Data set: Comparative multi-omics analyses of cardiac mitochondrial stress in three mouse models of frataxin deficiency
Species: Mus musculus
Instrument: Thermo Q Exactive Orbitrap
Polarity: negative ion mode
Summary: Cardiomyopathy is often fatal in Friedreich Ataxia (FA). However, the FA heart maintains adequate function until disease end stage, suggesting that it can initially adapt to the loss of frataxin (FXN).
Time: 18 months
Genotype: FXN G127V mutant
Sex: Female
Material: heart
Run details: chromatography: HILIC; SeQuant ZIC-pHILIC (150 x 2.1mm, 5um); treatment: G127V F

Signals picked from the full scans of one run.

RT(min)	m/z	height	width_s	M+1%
16.33	255.107	1.1e5	27	-
16.33	131.082	7.9e4	25	-
16.33	271.081	3.5e4	27	-
16.33	375.066	1.7e4	23	-
16.35	154.023	1.3e4	23	-
16.40	116.043	2.1e4	263	-
16.40	187.010	2.0e4	175	-
16.40	153.039	1.3e4	31	-
16.40	166.994	1.3e4	16	-
16.42	119.025	1.8e4	24	-
16.44	134.897	2.9e4	78	-
16.49	177.032	3.6e4	66	-
16.49	122.036	1.4e4	79	-
16.51	196.903	3.5e4	78	-
16.51	120.045	1.5e4	67	-
16.51	159.041	1.4e4	25	-
16.53	114.030	2.1e4	66	-
16.55	192.911	4.6e4	76	-
16.55	128.040	2.0e4	78	-
16.55	196.895	1.9e4	60	-
16.57	216.854	2.5e4	48	-
16.57	131.054	1.9e4	143	-
16.57	106.023	1.3e4	19	-
16.60	272.883	9.4e4	63	-
16.62	192.958	2.0e4	168	-
16.62	196.984	1.9e4	36	-
16.62	138.039	1.8e4	134	-
16.62	119.025	1.7e4	26	-
16.62	334.969	1.4e4	71	-
16.64	132.038	2.3e4	250	-
16.64	135.031	2.1e4	38	-
16.64	137.072	1.5e4	63	-
16.64	129.970	1.3e4	17	-
16.66	137.892	3.7e4	76	-
16.66	150.001	2.8e4	75	-
16.66	125.061	1.4e4	53	-
16.69	195.906	1.4e5	76	11
16.69	138.056	4.5e4	363	-
16.69	119.039	1.9e4	95	-
16.69	312.903	1.5e4	32	-
16.71	148.040	3.4e4	356	-
16.71	144.038	2.2e4	299	-
16.71	128.018	2.1e4	252	-
16.71	276.941	2.0e4	60	-
16.71	391.533	1.8e4	12	-
16.71	177.055	1.6e4	136	-
16.71	174.019	1.5e4	87	-
16.71	154.034	1.4e4	30	-
16.71	176.981	1.3e4	13	-
16.73	167.035	5.4e4	402	-
16.73	138.028	2.6e4	257	-
16.73	273.883	2.2e4	63	-
16.75	256.991	5.4e4	104	-
16.75	250.948	3.0e4	102	-
16.75	394.906	1.8e4	87	-
16.75	156.925	1.3e4	13	-
16.78	292.958	4.0e4	99	-
16.78	184.938	1.3e4	34	-
16.78	163.999	1.3e4	13	-
16.80	406.902	1.7e4	88	-
16.80	183.041	1.3e4	44	-
16.80	90.019	1.2e4	26	-
16.82	328.925	4.3e4	74	-
16.84	123.056	8.2e4	512	-
16.84	202.987	3.1e4	252	-
16.87	174.992	6.9e4	176	-
16.87	169.098	1.6e4	187	-
16.87	204.970	1.3e4	9	-
16.89	153.019	1.5e5	416	8
16.89	125.024	9.9e4	348	-
16.89	109.029	8.8e4	218	-
16.89	178.051	4.4e4	415	-
16.89	119.025	1.7e4	23	-
16.91	160.040	2.5e4	288	-
16.91	144.992	1.3e4	43	-
16.91	166.062	1.3e4	67	-
16.93	164.035	8.7e4	413	-
16.93	154.026	4.2e4	111	-
16.93	185.045	1.8e4	174	-
16.93	83.014	1.4e4	42	-
16.93	89.028	1.3e4	44	-
16.96	149.061	5.9e4	413	-
16.96	135.056	1.8e4	245	-
16.96	358.943	1.7e4	66	-
16.96	89.045	1.4e4	43	-
16.96	175.025	1.3e4	36	-
16.98	206.046	1.6e4	143	-
17.00	89.027	3.2e4	64	-
17.00	128.072	1.5e4	54	-
17.02	166.051	6.3e4	421	-
17.02	177.019	4.5e4	295	-
17.02	196.025	1.3e4	42	-
17.04	135.895	1.1e5	76	-
17.04	108.045	7.2e4	389	-
17.04	197.045	1.9e4	168	-
17.04	193.050	1.5e4	92	-
17.04	463.012	1.3e4	54	-
17.07	117.929	1.4e5	76	9
17.09	148.044	1.4e4	19	-
17.09	98.036	1.3e4	13	-
17.11	193.035	1.8e4	95	-
17.11	205.025	1.6e4	62	-
17.11	146.036	1.3e4	5	-
17.11	126.905	1.3e4	8	-
17.13	80.975	2.1e4	261	-
17.13	176.981	1.2e4	39	-
17.16	114.934	6.3e4	76	-
17.16	132.900	5.8e4	76	-
17.16	76.012	2.9e4	259	-
17.16	119.025	2.1e4	23	-
17.18	214.981	3.9e4	100	-
17.18	177.034	2.5e4	24	-
17.18	434.928	1.3e4	34	-
17.20	260.976	6.5e4	168	-
17.20	199.097	1.6e4	99	-
17.20	164.028	1.3e4	23	-
17.22	135.031	1.7e4	11	-
17.22	260.963	1.4e4	58	-
17.22	440.946	1.3e4	8	-
17.25	199.134	1.7e4	26	-
17.25	89.002	1.4e4	22	-
17.25	113.027	1.3e4	40	-
17.27	188.035	2.2e4	250	-
17.27	142.996	1.6e4	47	-
17.27	192.103	1.5e4	27	-
17.27	100.986	1.4e4	20	-
17.27	168.041	1.3e4	18	-
17.29	118.927	3.6e4	75	-
17.29	128.040	1.7e4	18	-
17.31	137.003	8.4e4	177	-
17.31	139.040	3.5e4	290	-
17.31	123.045	3.2e4	232	-
17.31	89.027	2.9e4	26	-
17.31	250.145	1.4e4	16	-
17.34	88.012	2.4e4	243	-
17.34	92.034	2.2e4	243	-
17.34	207.066	1.3e4	15	-
17.36	94.030	8.1e4	410	-
17.36	115.023	1.9e4	227	-
17.36	183.066	1.4e4	94	-
17.36	166.062	1.3e4	12	-
17.38	207.009	4.1e4	112	-
17.38	364.960	2.5e4	35	-
17.38	119.947	2.1e4	122	-
17.40	113.989	3.5e4	360	-
17.40	198.077	1.4e4	43	-
17.43	222.028	3.9e4	143	-
17.43	205.072	1.6e4	90	-
17.45	283.028	4.4e4	94	-
17.45	381.009	2.9e4	66	-
17.45	261.017	2.4e4	70	-
17.45	365.032	2.3e4	51	-
17.45	164.957	1.5e4	50	-
17.47	263.035	7.1e4	163	-
17.47	150.056	6.3e4	294	-
17.47	291.027	4.7e4	279	-
17.47	246.981	4.4e4	28	-
17.47	177.032	3.7e4	30	-
17.47	387.026	2.9e4	11	-
17.47	180.017	2.7e4	144	-
17.47	328.984	1.9e4	27	-
17.47	231.006	1.7e4	176	-
17.47	193.062	1.6e4	123	-
17.47	117.015	1.3e4	28	-
17.47	185.057	1.3e4	66	-
17.49	142.020	1.2e5	74	-
17.49	118.969	4.7e4	51	-
17.49	181.009	4.4e4	55	-
17.49	263.012	3.0e4	22	-
17.49	204.970	2.4e4	28	-
17.49	119.025	2.1e4	13	-
